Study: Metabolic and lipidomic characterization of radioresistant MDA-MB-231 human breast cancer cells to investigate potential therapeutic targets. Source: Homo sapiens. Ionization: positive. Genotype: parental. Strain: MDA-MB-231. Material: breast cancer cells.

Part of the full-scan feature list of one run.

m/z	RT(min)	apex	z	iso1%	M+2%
768.6	0.20	2.3e4	-	-	-
614.5	0.20	1.8e4	-	-	-
1027.3	0.20	1.6e4	-	-	-
766.5	0.20	1.5e4	-	-	-
1046.1	0.20	1.5e4	-	-	-
896.9	0.20	1.5e4	-	-	-
590.3	0.20	2.1e4	-	-	-
718.8	0.20	2.0e4	-	-	-
1014.6	0.20	2.0e4	-	-	-
754.5	0.20	1.8e4	-	-	-
782.5	0.20	3.1e4	-	-	-
718.5	0.20	3.0e4	-	-	-
508.6	0.20	2.1e4	-	-	-
791.4	0.20	1.7e4	-	-	-
615.5	0.20	1.5e4	-	-	-
806.3	0.20	2.0e4	-	-	-
826.1	0.20	1.8e4	-	-	-
1155.6	0.20	1.7e4	-	-	-
677.1	0.20	1.7e4	1	59	-
606.9	0.20	1.6e4	-	-	-
676.2	0.20	1.6e4	-	-	-
687.3	0.20	1.5e4	-	-	-
640.5	0.20	2.0e4	-	-	-
629.1	0.20	1.6e4	-	-	-
776.5	0.20	1.6e4	-	-	-
943.9	0.20	1.5e4	-	-	-
813.8	0.20	1.5e4	-	-	-
1026.9	0.20	1.5e4	-	-	-
783.6	0.21	2.1e4	-	-	-
843.2	0.21	1.6e4	-	-	-
617.1	0.21	1.5e4	-	-	-
628.4	0.21	1.5e4	-	-	-
778.3	0.21	1.8e4	-	-	-
768.2	0.21	1.6e4	-	-	-
720.1	0.21	2.1e4	-	-	-
600.8	0.21	2.0e4	-	-	-
1036.2	0.21	2.0e4	-	-	-
826.3	0.21	1.9e4	-	-	-
684.2	0.21	1.8e4	-	-	-
1043.6	0.21	1.7e4	-	-	-
687.5	0.21	1.6e4	-	-	-
580.9	0.21	1.6e4	-	-	-
1042.5	0.21	1.5e4	-	-	-
578.8	0.21	2.7e4	-	-	-
613.0	0.21	2.3e4	-	-	-
625.3	0.21	2.1e4	-	-	-
834.6	0.21	2.0e4	-	-	-
799.0	0.21	2.0e4	-	-	-
616.4	0.21	1.7e4	-	-	-
1037.6	0.21	1.6e4	-	-	-
565.3	0.21	1.5e4	-	-	-
532.2	0.21	2.7e4	1	43	-
595.4	0.21	2.5e4	-	-	-
1041.2	0.21	1.5e4	-	-	-
704.5	0.22	2.7e4	1	43	-
1008.8	0.22	2.6e4	-	-	-
986.3	0.22	1.9e4	-	-	-
627.6	0.22	1.9e4	-	-	-
792.2	0.22	1.8e4	-	-	-
1041.5	0.22	1.6e4	-	-	-
1070.7	0.22	1.6e4	-	-	-
830.7	0.22	1.6e4	-	-	-
830.5	0.22	1.5e4	-	-	-
774.8	0.22	2.5e4	-	-	-
822.7	0.22	2.1e4	-	-	-
789.9	0.22	1.8e4	-	-	-
795.9	0.22	1.8e4	-	-	-
1033.5	0.22	1.7e4	1	99	-
480.7	0.22	1.7e4	-	-	-
642.1	0.22	1.5e4	-	-	-
814.8	0.22	2.7e4	-	-	-
825.4	0.22	2.1e4	-	-	-
844.9	0.22	2.0e4	-	-	-
792.5	0.22	1.8e4	-	-	-
780.4	0.22	1.8e4	-	-	-
794.5	0.22	1.7e4	-	-	-
1100.4	0.22	1.7e4	-	-	-
638.5	0.22	1.5e4	-	-	-
897.1	0.22	1.5e4	-	-	-
612.8	0.22	2.3e4	-	-	-
961.2	0.22	1.6e4	-	-	-
831.1	0.22	1.6e4	-	-	-
706.2	0.22	1.5e4	-	-	-
752.3	0.22	1.5e4	-	-	-
795.4	0.22	1.5e4	-	-	-
784.5	0.22	2.9e4	-	-	-
834.0	0.22	2.1e4	-	-	-
706.5	0.22	2.0e4	-	-	-
719.5	0.22	1.8e4	-	-	-
577.2	0.22	1.7e4	-	-	-
773.5	0.22	1.6e4	-	-	-
789.6	0.23	2.9e4	-	-	-
798.2	0.23	2.2e4	-	-	-
832.6	0.23	2.2e4	-	-	-
809.4	0.23	2.2e4	-	-	-
1034.8	0.23	2.1e4	-	-	-
826.6	0.23	2.0e4	-	-	-
564.3	0.23	1.8e4	-	-	-
655.3	0.23	1.5e4	-	-	-
576.5	0.23	2.6e4	-	-	-
832.3	0.23	2.3e4	-	-	-
531.9	0.23	2.0e4	-	-	-
799.0	0.23	1.9e4	-	-	-
595.7	0.23	1.7e4	-	-	-
686.0	0.23	1.7e4	-	-	-
1040.7	0.23	1.6e4	-	-	-
591.7	0.23	1.6e4	-	-	-
812.0	0.23	1.5e4	-	-	-
841.6	0.23	1.5e4	-	-	-
615.0	0.23	2.4e4	-	-	-
817.7	0.23	2.0e4	-	-	-
591.1	0.23	1.7e4	-	-	-
1071.7	0.23	1.7e4	-	-	-
504.6	0.23	1.6e4	-	-	-
767.4	0.23	1.5e4	-	-	-
985.2	0.23	2.5e4	-	-	-
1036.2	0.23	2.1e4	-	-	-
985.3	0.23	2.0e4	-	-	-
718.1	0.23	2.0e4	-	-	-
718.8	0.23	1.9e4	-	-	-
606.7	0.23	1.6e4	-	-	-
1155.7	0.23	1.5e4	-	-	-
768.5	0.24	2.6e4	-	-	-
1033.3	0.24	1.4e4	-	-	-
721.4	0.24	2.0e4	-	-	-
748.4	0.24	1.9e4	-	-	-
522.4	0.24	1.9e4	-	-	-
834.9	0.24	1.8e4	-	-	-
641.5	0.24	1.8e4	1	57	-
522.8	0.24	1.7e4	-	-	-
1028.0	0.24	1.6e4	-	-	-
721.8	0.24	1.5e4	-	-	-
780.3	0.24	1.5e4	-	-	-
768.3	0.24	2.1e4	-	-	-
798.6	0.24	2.1e4	-	-	-
704.6	0.24	1.8e4	-	-	-
806.3	0.24	1.6e4	-	-	-
677.1	0.24	1.5e4	-	-	-
827.3	0.24	1.5e4	-	-	-
1026.9	0.24	1.5e4	-	-	-
627.0	0.24	2.3e4	1	62	-
984.1	0.24	1.5e4	-	-	-
1010.1	0.24	2.7e4	-	-	-
790.7	0.24	2.0e4	-	-	-
746.2	0.24	2.0e4	-	-	-
810.8	0.24	1.9e4	-	-	-
625.0	0.24	1.9e4	-	-	-
579.7	0.24	1.8e4	-	-	-
614.1	0.24	1.7e4	-	-	-
1043.6	0.24	1.5e4	-	-	-
749.6	0.24	1.5e4	-	-	-
1168.6	0.25	2.2e4	-	-	-
687.6	0.25	2.0e4	-	-	-
1071.9	0.25	1.5e4	1	81	-
794.5	0.25	1.5e4	-	-	-
778.6	0.25	1.4e4	-	-	-
758.0	0.25	2.5e4	-	-	-
784.3	0.25	2.3e4	-	-	-
828.9	0.25	1.8e4	1	79	-
769.0	0.25	1.5e4	-	-	-
1013.9	0.25	3.0e4	-	-	-
592.9	0.25	2.6e4	-	-	-
1168.3	0.25	2.5e4	-	-	-
735.0	0.25	2.4e4	-	-	-
783.6	0.25	2.0e4	-	-	-
811.5	0.25	1.8e4	-	-	-
630.7	0.25	1.7e4	-	-	-
754.5	0.25	1.6e4	-	-	-
693.0	0.25	1.6e4	-	-	-
563.2	0.25	2.3e4	-	-	-
796.9	0.25	2.0e4	-	-	-
626.2	0.25	1.9e4	-	-	-
748.4	0.25	1.8e4	-	-	-
797.8	0.25	1.8e4	-	-	-
690.3	0.25	1.5e4	-	-	-
685.7	0.25	1.5e4	-	-	-
799.9	0.25	2.5e4	-	-	-
703.4	0.25	1.8e4	-	-	-
637.2	0.25	1.5e4	-	-	-
959.6	0.25	1.4e4	-	-	-
592.5	0.26	2.6e4	-	-	-
720.0	0.26	2.1e4	-	-	-
596.1	0.26	1.8e4	-	-	-
624.7	0.26	1.7e4	-	-	-
730.5	0.26	2.5e4	-	-	-
798.6	0.26	2.4e4	-	-	-
782.2	0.26	2.2e4	-	-	-
607.2	0.26	1.9e4	-	-	-
774.2	0.26	1.9e4	-	-	-
828.5	0.26	1.9e4	-	-	-
532.4	0.26	1.9e4	-	-	-
578.0	0.26	1.8e4	-	-	-
1015.3	0.26	1.7e4	-	-	-
1042.0	0.26	1.7e4	-	-	-
1044.9	0.26	1.5e4	1	90	-
685.1	0.26	1.7e4	-	-	-
1038.3	0.26	1.6e4	1	97	-
1054.7	0.26	1.5e4	-	-	-
721.5	0.26	3.0e4	-	-	-
1009.3	0.26	2.9e4	-	-	-
790.9	0.26	2.7e4	-	-	-
613.2	0.26	2.1e4	1	56	-
1008.8	0.26	1.9e4	-	-	-
591.1	0.26	1.9e4	-	-	-
596.3	0.26	1.5e4	-	-	-
615.3	0.26	2.3e4	1	59	-
834.4	0.26	2.2e4	-	-	-
630.8	0.26	1.7e4	-	-	-
639.4	0.26	1.6e4	-	-	-
579.9	0.26	1.6e4	-	-	-
843.2	0.26	1.5e4	1	80	-
508.6	0.27	2.5e4	-	-	-
808.7	0.27	2.4e4	-	-	-
895.8	0.27	2.4e4	-	-	-
814.5	0.27	1.9e4	-	-	-
1074.0	0.27	1.9e4	-	-	-
1039.8	0.27	1.5e4	-	-	-
625.9	0.27	1.9e4	-	-	-
821.4	0.27	1.6e4	-	-	-
839.2	0.27	1.5e4	-	-	-
1055.4	0.27	1.5e4	-	-	-
609.1	0.27	3.1e4	-	-	-
792.5	0.27	2.1e4	-	-	-
576.7	0.27	2.0e4	-	-	-
796.5	0.27	2.0e4	1	73	-
579.5	0.27	1.9e4	-	-	-
642.5	0.27	1.6e4	-	-	-
623.0	0.27	1.6e4	-	-	-
719.0	0.27	1.5e4	-	-	-
1044.7	0.27	1.5e4	-	-	-
593.2	0.27	2.7e4	-	-	-
576.3	0.27	2.6e4	-	-	-
823.0	0.27	2.6e4	-	-	-
585.3	0.27	2.4e4	-	-	-
624.7	0.27	2.3e4	-	-	-
775.0	0.27	2.3e4	-	-	-
632.9	0.27	1.9e4	-	-	-
719.5	0.27	1.8e4	-	-	-
896.1	0.27	1.8e4	1	87	-
812.4	0.27	1.7e4	-	-	-
810.6	0.27	2.6e4	-	-	-
785.5	0.27	2.6e4	-	-	-
704.4	0.27	2.1e4	-	-	-
763.5	0.27	1.9e4	-	-	-
825.8	0.27	1.8e4	-	-	-
590.7	0.27	1.7e4	-	-	-
532.1	0.28	2.5e4	-	-	-
1036.9	0.28	1.8e4	-	-	-
750.2	0.28	1.7e4	-	-	-
655.2	0.28	1.7e4	-	-	-
842.6	0.28	1.6e4	-	-	-
814.4	0.28	1.6e4	-	-	-
754.4	0.28	1.5e4	-	-	-
686.2	0.28	1.5e4	-	-	-
1045.6	0.28	1.5e4	-	-	-
676.8	0.28	1.5e4	-	-	-
564.3	0.28	1.6e4	-	-	-
813.6	0.28	1.6e4	-	-	-
564.0	0.28	1.4e4	-	-	-
611.3	0.28	3.1e4	-	-	-
775.2	0.28	2.3e4	-	-	-
641.1	0.28	2.0e4	-	-	-
895.8	0.28	2.0e4	-	-	-
1168.3	0.28	1.9e4	-	-	-
687.9	0.28	1.8e4	-	-	-
1069.9	0.28	1.6e4	-	-	-
797.3	0.28	1.5e4	-	-	-
537.1	0.28	1.5e4	-	-	-
642.1	0.28	1.4e4	-	-	-
816.3	0.28	2.5e4	-	-	-
504.5	0.28	2.1e4	-	-	-
795.6	0.28	1.9e4	-	-	-
735.1	0.28	1.8e4	-	-	-
1042.4	0.28	1.6e4	-	-	-
1036.1	0.28	2.2e4	-	-	-
828.3	0.28	1.9e4	-	-	-
777.3	0.28	1.8e4	-	-	-
986.6	0.28	1.7e4	-	-	-
615.9	0.28	1.6e4	-	-	-
985.7	0.28	1.6e4	-	-	-
752.6	0.28	1.5e4	-	-	-
759.0	0.29	3.0e4	-	-	-
592.4	0.29	2.5e4	-	-	-
810.3	0.29	2.3e4	-	-	-
808.4	0.29	2.3e4	-	-	-
625.0	0.29	2.2e4	-	-	-
706.5	0.29	2.1e4	-	-	-
768.7	0.29	1.8e4	-	-	-
824.3	0.29	1.8e4	-	-	-
1014.9	0.29	1.8e4	-	-	-
623.4	0.29	1.6e4	-	-	-
850.7	0.29	1.5e4	-	-	-
1168.1	0.29	1.5e4	-	-	-
591.1	0.29	1.5e4	-	-	-
676.3	0.29	1.4e4	-	-	-
578.3	0.29	2.8e4	-	-	-
680.3	0.29	1.7e4	-	-	-
1056.8	0.29	1.7e4	-	-	-
985.4	0.29	2.0e4	-	-	-
806.4	0.29	1.9e4	-	-	-
641.2	0.29	1.7e4	-	-	-
1086.2	0.29	1.7e4	-	-	-
766.5	0.29	1.5e4	-	-	-
844.5	0.29	1.5e4	-	-	-
1027.0	0.29	1.8e4	-	-	-
610.8	0.29	3.0e4	-	-	-
578.8	0.29	3.0e4	-	-	-
759.2	0.29	2.3e4	-	-	-
744.4	0.29	2.2e4	-	-	-
824.6	0.29	1.6e4	-	-	-
827.0	0.29	1.5e4	-	-	-
748.8	0.29	1.5e4	-	-	-
746.5	0.30	3.0e4	-	-	-
1014.4	0.30	2.6e4	-	-	-
759.7	0.30	2.5e4	-	-	-
820.6	0.30	2.5e4	-	-	-
794.3	0.30	1.8e4	-	-	-
593.6	0.30	1.7e4	-	-	-
770.5	0.30	1.6e4	-	-	-
1037.4	0.30	1.6e4	-	-	-
1009.2	0.30	3.0e4	-	-	-
817.8	0.30	2.9e4	-	-	-
747.0	0.30	2.0e4	-	-	-
1033.6	0.30	2.0e4	-	-	-
817.6	0.30	2.0e4	-	-	-
533.2	0.30	1.8e4	-	-	-
735.6	0.30	1.7e4	-	-	-
1073.3	0.30	1.6e4	-	-	-
791.6	0.30	1.6e4	-	-	-
772.4	0.30	1.6e4	-	-	-
721.9	0.30	1.5e4	-	-	-
563.2	0.30	2.9e4	-	-	-
759.6	0.30	2.3e4	-	-	-
704.6	0.30	1.8e4	-	-	-
813.4	0.30	1.8e4	-	-	-
626.5	0.30	1.8e4	-	-	-
688.1	0.30	1.7e4	-	-	-
843.2	0.30	1.7e4	-	-	-
704.0	0.30	1.5e4	-	-	-
783.6	0.30	2.3e4	-	-	-
627.0	0.30	2.1e4	-	-	-
580.0	0.30	2.0e4	-	-	-
625.7	0.30	1.9e4	-	-	-
617.0	0.30	1.7e4	-	-	-
688.1	0.30	1.5e4	-	-	-
1038.2	0.30	1.5e4	-	-	-
612.0	0.31	3.0e4	-	-	-
718.5	0.31	2.8e4	-	-	-
796.6	0.31	2.0e4	-	-	-
606.8	0.31	2.0e4	-	-	-
703.5	0.31	1.9e4	-	-	-
618.2	0.31	1.9e4	1	61	-
1054.5	0.31	1.7e4	1	77	-
1170.4	0.31	1.5e4	-	-	-
782.6	0.31	2.9e4	1	60	-
762.3	0.31	2.7e4	-	-	-
824.9	0.31	2.4e4	-	-	-
624.2	0.31	1.8e4	-	-	-
798.2	0.31	1.6e4	-	-	-
1032.6	0.31	1.6e4	-	-	-
812.5	0.31	1.6e4	-	-	-
1025.2	0.31	1.6e4	-	-	-
576.6	0.31	2.7e4	-	-	-
593.9	0.31	2.3e4	-	-	-
829.4	0.31	2.0e4	-	-	-
799.2	0.31	2.0e4	-	-	-
822.1	0.31	2.0e4	-	-	-
768.8	0.31	1.8e4	-	-	-
626.5	0.31	1.8e4	-	-	-
1032.7	0.31	1.7e4	1	84	-
806.8	0.31	1.5e4	1	75	-
592.5	0.31	2.5e4	-	-	-
772.3	0.31	1.7e4	-	-	-
677.1	0.31	1.7e4	-	-	-
776.5	0.31	1.7e4	-	-	-
784.7	0.32	3.0e4	-	-	-
817.0	0.32	2.7e4	-	-	-
833.9	0.32	2.1e4	-	-	-
746.1	0.32	1.9e4	-	-	-
623.0	0.32	1.9e4	-	-	-
1028.0	0.32	1.5e4	-	-	-
680.2	0.32	1.5e4	-	-	-
613.1	0.32	2.5e4	-	-	-
613.3	0.32	2.5e4	-	-	-
718.7	0.32	2.0e4	-	-	-
831.7	0.32	1.8e4	-	-	-
596.8	0.32	1.5e4	-	-	-
550.7	0.32	1.5e4	-	-	-
730.4	0.32	1.5e4	-	-	-
763.4	0.32	2.4e4	-	-	-
835.2	0.32	2.1e4	1	51	-
826.0	0.32	1.6e4	-	-	-
1039.8	0.32	1.5e4	-	-	-
957.0	0.32	1.4e4	-	-	-
707.8	0.32	1.4e4	-	-	-
1035.1	0.32	2.5e4	-	-	-
850.1	0.32	1.9e4	-	-	-
577.4	0.32	1.8e4	-	-	-
806.3	0.32	1.6e4	-	-	-
831.1	0.32	1.5e4	-	-	-
